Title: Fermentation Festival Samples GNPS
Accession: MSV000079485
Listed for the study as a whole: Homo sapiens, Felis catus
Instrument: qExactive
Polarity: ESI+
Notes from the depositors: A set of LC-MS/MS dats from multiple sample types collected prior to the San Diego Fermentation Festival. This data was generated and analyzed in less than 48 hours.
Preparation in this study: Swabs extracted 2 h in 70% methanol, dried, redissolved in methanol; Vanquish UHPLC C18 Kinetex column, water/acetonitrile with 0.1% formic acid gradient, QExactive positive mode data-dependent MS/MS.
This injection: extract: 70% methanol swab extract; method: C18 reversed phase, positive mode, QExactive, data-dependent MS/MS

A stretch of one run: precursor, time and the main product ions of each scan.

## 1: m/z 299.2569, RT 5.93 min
| m/z | rel. int. |
|---|---|
| 109.1014 | 100 |
| 123.1169 | 58 |
| 111.1170 | 57 |
| 121.1013 | 38 |
| 147.1167 | 36 |
| 149.1323 | 35 |
| 137.1323 | 34 |
| 245.2261 | 34 |
| 133.1011 | 34 |
| 107.0858 | 33 |
| 135.1168 | 32 |
| 161.1324 | 29 |
| 263.2368 | 26 |
| 235.2417 | 25 |
| 163.1479 | 25 |
| 151.1477 | 23 |
| 175.1479 | 23 |
| 113.0963 | 19 |
| 119.0857 | 17 |
| 253.2524 | 16 |
| 189.1640 | 16 |
| 165.1638 | 15 |
| 111.0808 | 15 |
| 151.1113 | 15 |
| 165.1273 | 15 |
| 105.0701 | 13 |
| 141.1273 | 13 |
| 179.1431 | 12 |

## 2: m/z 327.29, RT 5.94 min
| m/z | rel. int. |
|---|---|
| 109.1014 | 100 |
| 245.2259 | 93 |
| 123.1169 | 69 |
| 147.1167 | 67 |
| 111.1171 | 59 |
| 155.1428 | 58 |
| 161.1322 | 58 |
| 133.1011 | 55 |
| 141.1272 | 49 |
| 121.1012 | 43 |
| 107.0858 | 42 |
| 119.0856 | 41 |
| 137.1324 | 41 |
| 175.1478 | 39 |
| 263.2365 | 38 |
| 149.1323 | 36 |
| 135.1167 | 33 |
| 163.1476 | 31 |
| 151.1112 | 31 |
| 201.1273 | 27 |
| 189.1637 | 25 |
| 165.1272 | 24 |
| 179.1427 | 24 |
| 137.0961 | 23 |
| 105.0701 | 23 |
| 123.0806 | 16 |
| 253.2524 | 16 |
| 125.0960 | 16 |

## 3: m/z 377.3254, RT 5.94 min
| m/z | rel. int. |
|---|---|
| 133.0859 | 100 |
| 195.1225 | 40 |
| 151.0963 | 14 |
| 177.1120 | 12 |
| 107.0705 | 9 |

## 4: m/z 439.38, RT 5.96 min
| m/z | rel. int. |
|---|---|
| 133.0858 | 100 |
| 134.0892 | 24 |
| 239.1485 | 15 |
| 177.1118 | 15 |
| 240.1517 | 11 |
| 178.1153 | 7 |
| 151.0963 | 6 |
| 195.1228 | 5 |
| 102.0680 | 4 |
| 111.1173 | 4 |
| 124.0809 | 4 |

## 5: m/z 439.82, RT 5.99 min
| m/z | rel. int. |
|---|---|
| 133.0859 | 100 |
| 134.0892 | 19 |
| 177.1119 | 17 |
| 102.0679 | 11 |
| 239.1484 | 9 |
| 240.1522 | 8 |
| 124.0807 | 6 |
| 178.1150 | 4 |
| 151.0962 | 4 |
| 195.1223 | 3 |

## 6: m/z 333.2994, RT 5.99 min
| m/z | rel. int. |
|---|---|
| 151.0963 | 100 |
| 133.0859 | 75 |
| 107.0706 | 13 |
| 209.0803 | 12 |
| 111.1172 | 4 |

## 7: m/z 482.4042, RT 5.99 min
| m/z | rel. int. |
|---|---|
| 133.0858 | 100 |
| 177.1119 | 26 |
| 283.1748 | 11 |
| 239.1485 | 5 |
| 195.1222 | 5 |
| 111.1172 | 5 |
| 117.0910 | 4 |
| 113.1326 | 4 |
| 127.1480 | 3 |

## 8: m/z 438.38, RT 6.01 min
| m/z | rel. int. |
|---|---|
| 133.0858 | 100 |
| 239.1485 | 24 |
| 177.1119 | 14 |
| 195.1226 | 7 |
| 151.0962 | 6 |
| 111.1169 | 4 |
| 127.1480 | 3 |

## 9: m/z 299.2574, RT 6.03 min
| m/z | rel. int. |
|---|---|
| 141.1273 | 100 |
| 123.1169 | 54 |
| 109.1013 | 43 |
| 107.0858 | 30 |
| 111.1171 | 26 |
| 245.2262 | 22 |
| 133.1010 | 21 |
| 253.2521 | 20 |
| 147.1166 | 17 |
| 121.1012 | 16 |
| 119.0857 | 15 |
| 161.1323 | 14 |
| 263.2368 | 13 |
| 105.0701 | 10 |
| 135.1164 | 10 |
| 149.1326 | 9 |
| 137.1324 | 9 |
| 151.1113 | 9 |
| 175.1483 | 9 |
| 163.1479 | 8 |
| 169.1586 | 8 |
| 235.2416 | 7 |
| 179.1430 | 7 |
| 151.1481 | 7 |
| 137.0959 | 6 |
| 125.0962 | 6 |
| 165.1634 | 6 |
| 165.1268 | 6 |

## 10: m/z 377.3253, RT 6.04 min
| m/z | rel. int. |
|---|---|
| 133.0859 | 100 |
| 195.1225 | 36 |
| 151.0965 | 16 |
| 177.1124 | 11 |
| 107.0707 | 9 |

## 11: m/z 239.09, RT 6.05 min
| m/z | rel. int. |
|---|---|
| 221.0805 | 100 |
| 239.0909 | 49 |
| 179.0337 | 25 |
| 179.0698 | 23 |
| 203.0700 | 21 |
| 175.0751 | 15 |
| 183.0286 | 14 |
| 169.0493 | 6 |
| 147.0802 | 5 |
| 197.0441 | 4 |
| 161.0594 | 3 |
| 119.0491 | 3 |
| 193.0857 | 3 |

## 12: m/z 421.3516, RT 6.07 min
| m/z | rel. int. |
|---|---|
| 133.0858 | 100 |
| 177.1120 | 12 |
| 239.1486 | 10 |
| 151.0959 | 8 |
| 195.1225 | 6 |
| 111.1171 | 4 |

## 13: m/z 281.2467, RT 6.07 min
| m/z | rel. int. |
|---|---|
| 109.1014 | 100 |
| 155.1428 | 48 |
| 133.1012 | 44 |
| 123.1169 | 42 |
| 225.0755 | 37 |
| 147.1167 | 32 |
| 137.1323 | 31 |
| 119.0857 | 30 |
| 245.2260 | 29 |
| 121.1013 | 27 |
| 161.1321 | 25 |
| 111.1171 | 24 |
| 107.0857 | 23 |
| 207.0652 | 21 |
| 135.1168 | 20 |
| 105.0701 | 17 |
| 111.0806 | 16 |
| 175.1480 | 16 |
| 263.2365 | 15 |
| 149.1323 | 14 |
| 151.1116 | 13 |
| 137.0961 | 12 |
| 163.1478 | 12 |
| 165.1275 | 9 |
| 189.1638 | 8 |
| 151.1480 | 8 |
| 165.1638 | 7 |
| 123.0807 | 7 |

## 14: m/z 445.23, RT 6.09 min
| m/z | rel. int. |
|---|---|
| 445.2322 | 100 |
| 315.0961 | 63 |
| 389.1692 | 59 |
| 259.0338 | 42 |
| 179.0676 | 30 |
| 333.1066 | 22 |
| 343.1639 | 20 |
| 371.1585 | 13 |
| 287.1014 | 9 |
| 177.0285 | 8 |
| 345.1798 | 5 |
| 289.1169 | 3 |
| 277.0439 | 3 |
| 233.0909 | 2 |
| 231.0392 | 2 |

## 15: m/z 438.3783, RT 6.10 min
| m/z | rel. int. |
|---|---|
| 133.0859 | 100 |
| 239.1485 | 24 |
| 177.1119 | 16 |
| 151.0964 | 9 |
| 195.1228 | 6 |

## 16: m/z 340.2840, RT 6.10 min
| m/z | rel. int. |
|---|---|
| 298.2736 | 100 |
| 340.2840 | 39 |
| 280.2631 | 34 |
| 142.1589 | 11 |
| 263.2365 | 10 |
| 245.2261 | 7 |
| 322.2734 | 7 |
| 172.1329 | 5 |
| 109.1014 | 5 |
| 154.1225 | 4 |
| 133.1012 | 4 |
| 111.1171 | 4 |
| 147.1167 | 3 |
| 123.1168 | 3 |
| 161.1322 | 3 |

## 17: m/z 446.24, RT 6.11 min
| m/z | rel. int. |
|---|---|
| 446.2356 | 100 |
| 390.1726 | 44 |
| 316.0997 | 38 |
| 259.0338 | 23 |
| 315.0963 | 23 |
| 179.0676 | 18 |
| 260.0371 | 16 |
| 344.1672 | 16 |
| 334.1102 | 13 |
| 389.1694 | 12 |
| 180.0709 | 12 |
| 372.1623 | 10 |
| 333.1068 | 8 |
| 343.1638 | 6 |
| 177.0284 | 5 |
| 288.1044 | 5 |
| 287.1012 | 4 |
| 346.1831 | 3 |
| 371.1591 | 2 |
| 178.0320 | 2 |
| 233.0911 | 2 |
| 277.0439 | 1 |
| 290.1203 | 1 |

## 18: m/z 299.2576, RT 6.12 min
| m/z | rel. int. |
|---|---|
| 245.2260 | 100 |
| 109.1014 | 96 |
| 111.1170 | 80 |
| 147.1166 | 72 |
| 133.1010 | 72 |
| 161.1322 | 62 |
| 123.1169 | 61 |
| 175.1480 | 48 |
| 121.1013 | 47 |
| 263.2362 | 42 |
| 119.0856 | 41 |
| 163.1478 | 37 |
| 155.1430 | 36 |
| 135.1167 | 36 |
| 107.0858 | 35 |
| 149.1324 | 35 |
| 165.1272 | 33 |
| 137.1322 | 32 |
| 151.1114 | 31 |
| 189.1631 | 28 |
| 105.0700 | 25 |
| 179.1427 | 20 |
| 137.0961 | 19 |
| 141.1274 | 19 |
| 151.1481 | 19 |
| 221.2269 | 16 |
| 165.1636 | 15 |
| 179.1790 | 15 |

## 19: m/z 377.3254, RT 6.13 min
| m/z | rel. int. |
|---|---|
| 133.0859 | 100 |
| 195.1226 | 39 |
| 151.0964 | 16 |
| 177.1120 | 13 |
| 107.0706 | 12 |

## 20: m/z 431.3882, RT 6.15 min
| m/z | rel. int. |
|---|---|
| 413.3772 | 100 |
| 395.3670 | 65 |
| 159.1167 | 42 |
| 213.1634 | 19 |
| 147.1166 | 17 |
| 201.1636 | 17 |
| 109.1014 | 16 |
| 145.1010 | 16 |
| 173.1323 | 16 |
| 133.1010 | 15 |
| 187.1481 | 15 |
| 133.0859 | 15 |
| 161.1323 | 14 |
| 105.0701 | 14 |
| 255.2104 | 14 |
| 135.1167 | 13 |
| 241.1946 | 11 |
| 149.1325 | 11 |
| 123.1168 | 10 |
| 121.1012 | 10 |
| 107.0857 | 10 |
| 111.1171 | 9 |
| 199.1481 | 9 |
| 175.1479 | 9 |
| 215.1793 | 9 |
| 227.1790 | 9 |
| 177.1271 | 8 |
| 163.1476 | 7 |

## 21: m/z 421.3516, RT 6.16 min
| m/z | rel. int. |
|---|---|
| 133.0859 | 100 |
| 177.1118 | 11 |
| 239.1487 | 10 |
| 151.0964 | 7 |
| 195.1222 | 6 |

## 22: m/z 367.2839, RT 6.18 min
| m/z | rel. int. |
|---|---|
| 109.1014 | 100 |
| 123.1169 | 61 |
| 121.1012 | 55 |
| 135.1168 | 50 |
| 173.1323 | 47 |
| 137.1323 | 47 |
| 107.0857 | 42 |
| 279.2316 | 39 |
| 149.1323 | 36 |
| 243.2102 | 32 |
| 131.0854 | 30 |
| 261.2211 | 29 |
| 159.1167 | 27 |
| 163.1478 | 27 |
| 147.1166 | 26 |
| 119.0856 | 24 |
| 187.1479 | 22 |
| 145.1009 | 22 |
| 133.1009 | 22 |
| 161.1323 | 21 |
| 151.1481 | 19 |
| 149.0958 | 16 |
| 177.1273 | 16 |
| 177.1637 | 16 |
| 105.0700 | 14 |
| 163.1117 | 14 |
| 191.1429 | 12 |
| 137.0959 | 11 |

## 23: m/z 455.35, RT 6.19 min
| m/z | rel. int. |
|---|---|
| 207.1741 | 100 |
| 229.1584 | 66 |
| 437.3409 | 52 |
| 455.3516 | 41 |
| 233.1534 | 40 |
| 189.1635 | 31 |
| 247.1690 | 27 |
| 133.0859 | 15 |
| 215.1433 | 7 |
| 231.1745 | 7 |
| 419.3310 | 7 |
| 177.1115 | 4 |
| 175.1120 | 4 |
| 243.1748 | 4 |
| 133.1014 | 4 |
| 163.1483 | 3 |
| 119.0860 | 3 |
| 147.1171 | 3 |
| 135.1169 | 3 |
| 187.1482 | 3 |

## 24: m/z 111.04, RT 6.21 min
| m/z | rel. int. |
|---|---|
| 111.0807 | 100 |
| 111.0921 | 46 |
| 111.0443 | 33 |
| 111.0562 | 9 |

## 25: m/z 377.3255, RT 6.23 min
| m/z | rel. int. |
|---|---|
| 133.0859 | 100 |
| 195.1225 | 29 |
| 151.0960 | 15 |
| 177.1119 | 14 |
| 107.0707 | 11 |

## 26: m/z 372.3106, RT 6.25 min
| m/z | rel. int. |
|---|---|
| 245.2260 | 100 |
| 263.2366 | 98 |
| 109.1014 | 98 |
| 313.1793 | 66 |
| 121.1013 | 62 |
| 123.1169 | 62 |
| 337.2728 | 60 |
| 161.1322 | 47 |
| 175.1480 | 45 |
| 201.1272 | 42 |
| 135.1168 | 41 |
| 133.1011 | 40 |
| 163.1479 | 39 |
| 147.1166 | 36 |
| 149.1323 | 33 |
| 107.0858 | 29 |
| 137.1325 | 29 |
| 119.0856 | 22 |
| 151.1482 | 21 |
| 189.1634 | 19 |
| 165.1635 | 16 |
| 105.0701 | 14 |
| 295.1691 | 14 |
| 179.1793 | 12 |
| 271.1330 | 12 |
| 203.1795 | 10 |
| 331.1907 | 9 |
| 177.1638 | 9 |

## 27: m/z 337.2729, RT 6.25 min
| m/z | rel. int. |
|---|---|
| 193.1222 | 100 |
| 337.2737 | 89 |
| 109.1014 | 56 |
| 263.2367 | 40 |
| 123.1170 | 33 |
| 121.1013 | 26 |
| 107.0859 | 22 |
| 135.1167 | 22 |
| 133.1010 | 20 |
| 149.1325 | 19 |
| 147.1167 | 18 |
| 245.2261 | 18 |
| 161.1321 | 17 |
| 137.1325 | 16 |
| 175.1484 | 15 |
| 163.1483 | 13 |
| 119.0858 | 12 |
| 105.0702 | 10 |
| 151.1480 | 8 |
| 111.0807 | 6 |
| 189.1643 | 6 |
| 111.1173 | 6 |
| 125.0958 | 5 |
| 151.1120 | 3 |

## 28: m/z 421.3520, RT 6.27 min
| m/z | rel. int. |
|---|---|
| 133.0859 | 100 |
| 239.1483 | 13 |
| 177.1121 | 12 |
| 151.0964 | 9 |
| 195.1233 | 6 |

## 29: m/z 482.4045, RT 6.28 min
| m/z | rel. int. |
|---|---|
| 133.0859 | 100 |
| 177.1119 | 23 |
| 283.1747 | 12 |
| 239.1484 | 5 |
| 195.1225 | 5 |
| 117.0912 | 3 |

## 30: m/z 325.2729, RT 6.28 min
| m/z | rel. int. |
|---|---|
| 325.2711 | 100 |
| 109.1014 | 76 |
| 123.1169 | 50 |
| 307.2627 | 39 |
| 121.1012 | 36 |
| 135.1166 | 25 |
| 137.1324 | 21 |
| 107.0856 | 16 |
| 149.1324 | 15 |
| 153.1273 | 14 |
| 141.1272 | 14 |
| 289.2523 | 14 |
| 133.1011 | 12 |
| 187.1479 | 11 |
| 167.1427 | 10 |
| 147.1169 | 10 |
| 151.1481 | 9 |
| 279.2660 | 8 |
| 163.1479 | 8 |
| 145.1012 | 8 |
| 183.1378 | 7 |
| 119.0856 | 7 |
| 105.0701 | 7 |
| 173.1322 | 7 |
| 161.1321 | 7 |
| 159.1168 | 6 |
| 177.1274 | 6 |
| 261.2571 | 6 |
